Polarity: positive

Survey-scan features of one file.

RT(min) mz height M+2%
16.93 401.287 3.4e1 -
16.93 539.536 3.2e1 -
16.93 498.498 1.8e1 -
16.93 530.459 1.7e1 -
16.93 498.396 1.3e1 -
16.93 105.959 1.3e1 -
16.94 631.579 4.1e1 -
16.94 524.520 4.0e1 -
16.94 581.580 3.7e1 -
16.94 601.535 3.4e1 -
16.94 586.531 3.0e1 -
16.94 533.478 2.4e1 -
16.94 722.716 2.0e1 -
16.94 509.480 1.9e1 -
16.94 523.505 1.8e1 -
16.94 459.323 1.1e1 -
16.95 664.680 4.2e1 -
16.95 652.655 3.8e1 -
16.95 357.267 3.6e1 -
16.95 614.546 3.5e1 -
16.95 633.605 3.3e1 -
16.95 534.500 3.1e1 -
16.95 669.622 2.7e1 -
16.95 663.649 2.5e1 -
16.95 752.706 1.2e1 -
16.95 402.301 9.5e0 -
16.95 662.665 4.2e1 -
16.96 672.639 3.9e1 -
16.96 540.550 3.8e1 -
16.96 553.545 3.0e1 -
16.96 546.497 2.6e1 -
16.96 655.571 2.4e1 -
16.96 496.483 2.2e1 -
16.96 734.589 1.5e1 -
16.96 124.088 1.3e1 -
16.96 754.720 8.4e0 -
16.97 615.556 3.2e1 -
16.97 958.557 2.6e1 -
16.97 217.109 2.6e1 -
16.97 612.644 2.0e1 -
16.97 129.991 1.8e1 -
16.97 415.290 1.8e1 -
16.97 484.374 9.5e0 -
16.98 660.648 3.8e1 -
16.98 688.672 3.7e1 -
16.99 494.476 1.7e1 -
16.99 112.087 1.5e1 -
16.99 452.394 1.3e1 -
16.99 702.543 1.3e1 -
16.99 724.668 1.2e1 -
17.00 273.169 2.2e1 -
17.00 267.174 2.0e1 -
17.00 170.102 1.5e1 -
17.01 697.655 4.2e1 -
17.01 645.602 3.5e1 -
17.01 211.170 2.3e1 -
17.01 254.248 2.2e1 -
17.01 611.643 2.0e1 -
17.01 249.169 1.9e1 -
17.01 789.624 1.2e1 -
17.01 193.164 4.7e1 -
17.01 685.456 3.5e1 -
17.01 698.649 3.4e1 -
17.02 685.434 4.6e1 -
17.02 649.655 4.1e1 -
17.02 617.567 3.7e1 -
17.02 175.153 2.2e1 -
17.02 336.325 2.1e1 -
17.03 628.567 3.8e1 -
17.03 575.529 3.3e1 -
17.03 505.439 1.5e1 -
17.04 933.516 4.4e1 -
17.04 574.527 3.8e1 -
17.04 313.239 3.7e1 -
17.04 510.501 3.6e1 -
17.04 599.527 3.2e1 -
17.04 853.458 3.1e1 -
17.04 371.284 2.9e1 -
17.04 671.615 2.7e1 -
17.04 217.106 1.7e1 -
17.05 933.531 4.9e1 -
17.05 540.543 4.5e1 -
17.05 696.644 3.7e1 -
17.05 661.647 3.6e1 -
17.05 684.635 3.5e1 -
17.05 535.496 3.2e1 -
17.05 569.584 2.8e1 -
17.05 261.135 1.9e1 -
17.05 408.354 1.7e1 -
17.06 607.603 4.7e1 -
17.06 536.522 4.5e1 -
17.06 526.531 4.0e1 -
17.06 637.645 3.7e1 -
17.06 706.711 3.5e1 -
17.06 512.519 3.2e1 -
17.06 712.669 3.0e1 -
17.06 893.486 2.6e1 -
17.06 508.486 2.5e1 -
17.06 597.518 2.0e1 -
17.06 617.577 4.5e1 -
17.06 588.553 4.5e1 -
17.06 668.614 4.4e1 -
17.06 553.545 4.4e1 -
17.06 565.548 4.4e1 -
17.06 601.544 3.4e1 -
17.06 102.094 2.5e1 -
17.06 928.550 2.4e1 -
17.06 518.466 2.4e1 -
17.06 661.487 1.5e1 -
17.07 546.497 3.9e1 -
17.07 657.608 3.7e1 -
17.07 627.557 3.4e1 -
17.07 399.311 2.8e1 -
17.07 494.468 1.9e1 -
17.07 507.465 1.8e1 -
17.08 391.291 3.8e1 -
17.08 615.552 3.7e1 -
17.08 675.648 3.3e1 -
17.08 570.595 2.8e1 -
17.08 598.626 2.6e1 -
17.08 506.468 1.8e1 -
17.08 746.755 1.7e1 -
17.08 149.025 1.7e1 -
17.08 517.467 1.2e1 -
17.08 500.511 1.2e1 -
17.09 670.614 3.7e1 -
17.09 217.109 3.3e1 -
17.09 599.514 2.3e1 -
17.09 598.522 2.3e1 -
17.09 484.379 2.0e1 -
17.09 623.494 1.5e1 -
17.10 686.653 3.7e1 -
17.10 656.616 3.3e1 -
17.10 716.689 3.1e1 -
17.10 443.339 3.1e1 -
17.10 698.641 2.9e1 -
17.10 557.478 2.3e1 -
17.10 335.282 1.5e1 -
17.10 321.317 1.2e1 -
17.11 540.552 4.5e1 -
17.11 565.539 4.4e1 -
17.11 551.528 4.4e1 -
17.11 597.606 3.9e1 -
17.11 547.500 3.4e1 -
17.11 146.982 3.2e1 -
17.11 273.174 2.5e1 -
17.11 677.496 1.9e1 -
17.12 631.590 4.8e1 -
17.12 567.561 4.3e1 -
17.12 684.653 3.2e1 -
17.12 641.577 3.0e1 -
17.12 619.440 2.0e1 -
17.12 408.364 1.6e1 -
17.12 429.320 3.6e1 -
17.12 341.267 1.9e1 -
17.12 438.373 1.4e1 -
17.13 701.403 4.8e1 -
17.13 589.550 4.2e1 -
17.13 643.589 3.9e1 -
17.13 313.232 3.0e1 -
17.13 639.661 2.3e1 -
17.13 261.140 2.0e1 -
17.13 531.464 1.9e1 -
17.13 331.210 1.3e1 -
17.14 661.640 3.7e1 -
17.14 371.274 2.5e1 -
17.14 712.682 2.2e1 -
17.14 265.967 2.0e1 -
17.15 419.319 3.7e1 -
17.15 496.473 3.4e1 -
17.15 406.342 2.4e1 -
17.15 505.449 1.9e1 -
17.15 485.387 1.6e1 -
17.16 672.642 4.5e1 -
17.16 652.685 4.4e1 -
17.16 690.678 4.3e1 -
17.16 548.516 4.1e1 -
17.16 429.311 4.1e1 -
17.16 572.507 3.6e1 -
17.16 102.130 3.5e1 -
17.16 313.239 3.1e1 -
17.16 466.432 1.4e1 -
17.17 681.482 4.3e1 -
17.17 844.649 3.4e1 -
17.17 112.086 1.5e1 -
17.17 532.369 1.1e1 -
17.17 706.702 3.6e1 -
17.17 731.505 3.4e1 -
17.17 406.327 3.4e1 -
17.17 775.564 2.6e1 -
17.17 421.332 2.5e1 -
17.17 774.555 2.3e1 -
17.17 711.510 2.2e1 -
17.17 102.089 2.1e1 -
17.17 111.020 1.7e1 -
17.18 633.612 4.4e1 -
17.18 635.619 4.3e1 -
17.18 547.494 2.9e1 -
17.18 158.965 1.7e1 -
17.18 731.718 1.5e1 -
17.18 750.791 1.4e1 -
17.18 170.101 1.3e1 -
17.19 577.548 4.8e1 -
17.19 629.574 4.7e1 -
17.19 642.584 3.3e1 -
17.19 559.501 3.2e1 -
17.19 523.507 2.9e1 -
17.19 533.486 1.9e1 -
17.19 528.542 1.9e1 -
17.20 591.566 4.8e1 -
17.20 445.312 3.6e1 -
17.20 509.486 2.9e1 -
17.20 494.469 2.4e1 -
17.20 226.960 2.3e1 -
17.20 625.543 2.1e1 -
17.20 707.506 2.1e1 -
17.20 394.331 1.7e1 -
17.21 621.619 4.9e1 -
17.21 548.522 4.5e1 -
17.21 702.674 4.4e1 -
17.21 510.501 4.1e1 -
17.21 498.503 2.6e1 -
17.21 526.424 2.3e1 -
17.21 741.667 1.7e1 -
17.22 540.549 4.9e1 -
17.22 649.640 4.7e1 -
17.22 684.204 4.3e1 -
17.22 700.688 2.6e1 -
17.22 673.635 2.6e1 -
17.22 444.338 1.1e1 -
17.22 441.308 4.3e1 -
17.22 399.313 3.7e1 -
17.22 659.621 3.7e1 -
17.22 217.111 3.2e1 -
17.22 385.299 3.1e1 -
17.22 391.290 2.7e1 -
17.22 535.502 2.7e1 -
17.22 521.473 2.4e1 -
17.22 699.234 2.3e1 -
17.22 503.430 1.9e1 -
17.22 541.447 1.8e1 -
17.23 551.536 4.4e1 -
17.23 670.621 4.0e1 -
17.23 522.492 3.9e1 -
17.23 539.530 3.3e1 -
17.23 573.505 3.1e1 -
17.23 531.390 2.8e1 -
17.23 625.641 2.8e1 -
17.23 732.709 2.6e1 -
17.23 758.768 2.0e1 -
17.23 507.469 2.0e1 -
17.23 355.280 1.9e1 -
17.23 422.348 1.8e1 -
17.23 124.090 1.3e1 -
17.24 537.516 3.6e1 -
17.24 707.688 2.8e1 -
17.24 621.459 2.4e1 -
17.24 540.438 1.8e1 -
17.25 443.336 4.1e1 -
17.25 684.211 4.0e1 -
17.25 679.648 3.4e1 -
17.25 651.669 3.1e1 -
17.25 273.173 2.7e1 -
17.25 669.613 2.7e1 -
17.25 533.489 2.5e1 -
17.25 525.503 2.3e1 -
17.26 615.542 4.6e1 -
17.26 553.548 4.2e1 -
17.26 441.299 3.9e1 -
17.26 699.215 2.7e1 -
17.26 489.344 2.5e1 -
17.26 265.968 2.2e1 -
17.26 518.467 2.1e1 -
17.27 652.674 4.3e1 -
17.27 413.272 3.4e1 -
17.27 339.351 3.2e1 -
17.28 601.534 4.4e1 -
17.28 561.516 3.4e1 -
17.28 684.643 3.3e1 -
17.28 724.680 2.9e1 -
17.28 129.991 2.7e1 -
17.28 744.697 2.5e1 -
17.28 508.488 3.5e1 -
17.28 569.576 3.4e1 -
17.28 627.552 3.4e1 -
17.28 512.511 3.3e1 -
17.28 429.322 3.0e1 -
17.28 419.316 3.0e1 -
17.28 700.684 2.9e1 -
17.28 103.958 2.9e1 -
17.28 482.400 2.1e1 -
17.28 490.428 1.3e1 -
17.28 442.317 1.2e1 -
17.29 633.601 4.8e1 -
17.29 589.548 4.3e1 -
17.29 573.517 4.1e1 -
17.29 541.548 2.5e1 -
17.29 371.280 2.3e1 -
17.29 498.501 2.1e1 -
17.29 766.536 2.0e1 -
17.30 623.636 4.7e1 -
17.30 549.518 3.3e1 -
17.30 313.242 3.1e1 -
17.30 570.594 2.9e1 -
17.30 421.328 2.2e1 -
17.30 491.437 1.7e1 -
17.30 513.531 1.5e1 -
17.30 447.366 1.0e1 -
17.31 635.624 4.5e1 -
17.31 575.525 4.0e1 -
17.31 565.547 3.9e1 -
17.31 691.523 3.7e1 -
17.31 551.528 3.4e1 -
17.31 399.309 3.2e1 -
17.31 570.472 2.8e1 -
17.31 473.358 2.0e1 -
17.31 124.087 1.4e1 -
17.31 516.453 1.1e1 -
17.31 446.306 1.1e1 -
17.32 597.625 2.8e1 -
17.32 497.480 2.2e1 -
17.32 495.476 1.7e1 -
17.32 488.374 1.4e1 -
17.32 466.426 1.4e1 -
17.32 467.417 1.4e1 -
17.32 444.351 1.2e1 -
17.33 581.576 4.8e1 -
17.33 672.628 4.6e1 -
17.33 586.521 3.5e1 -
17.33 339.348 3.0e1 -
17.33 413.265 2.9e1 -
17.33 657.611 2.8e1 -
17.33 438.392 2.3e1 -
17.33 959.599 2.0e1 -
17.33 540.428 1.6e1 -
17.33 705.494 1.4e1 -
17.33 505.473 1.2e1 -
17.33 637.650 4.0e1 -
17.33 651.650 3.6e1 -
17.33 543.468 1.9e1 -
17.33 261.134 1.7e1 -
17.33 533.364 1.6e1 -
17.33 571.597 1.4e1 -
17.33 500.526 1.3e1 -
17.34 615.557 4.6e1 -
17.34 572.506 3.8e1 -
17.34 102.093 2.2e1 -
17.34 424.362 2.0e1 -
17.34 545.486 1.8e1 -
17.35 524.514 4.9e1 -
17.35 691.509 3.5e1 -
17.35 535.491 3.4e1 -
17.35 217.107 3.0e1 -
17.35 558.492 2.8e1 -
17.35 722.705 2.8e1 -
17.35 515.435 2.2e1 -
17.35 761.602 2.2e1 -
17.35 686.434 2.0e1 -
17.35 226.959 1.6e1 -
17.35 358.258 1.2e1 -
17.36 689.645 4.1e1 -
17.36 492.453 1.8e1 -
17.36 514.523 1.5e1 -
17.37 591.555 4.8e1 -
17.37 638.661 4.3e1 -
17.37 589.535 4.3e1 -
17.37 522.502 4.2e1 -
17.37 357.270 3.7e1 -
17.37 695.670 3.5e1 -
17.37 496.484 2.9e1 -
17.37 541.554 2.2e1 -
17.37 331.208 2.1e1 -
17.37 484.486 2.0e1 -
17.37 845.675 1.5e1 -
17.37 727.595 1.5e1 -
17.38 652.673 4.8e1 -
17.38 561.514 3.5e1 -
17.38 611.639 2.8e1 -
17.38 518.475 2.3e1 -
17.38 711.675 2.3e1 -
17.38 419.326 1.7e1 -
17.39 642.593 4.6e1 -
17.39 401.291 3.9e1 -
17.39 672.642 3.9e1 -
17.39 696.648 3.6e1 -
17.39 643.589 3.5e1 -
17.39 523.498 2.9e1 -
17.39 158.967 1.8e1 -
17.39 124.090 1.0e1 -
17.39 696.666 3.4e1 -
17.39 555.560 3.1e1 -
17.39 685.648 1.9e1 -
17.40 565.549 4.6e1 -
17.40 726.682 3.9e1 -
17.40 586.532 3.6e1 -
17.40 551.525 3.5e1 -
17.40 553.557 3.2e1 -
17.40 709.498 3.1e1 -
17.40 545.475 3.1e1 -
17.40 556.464 2.3e1 -
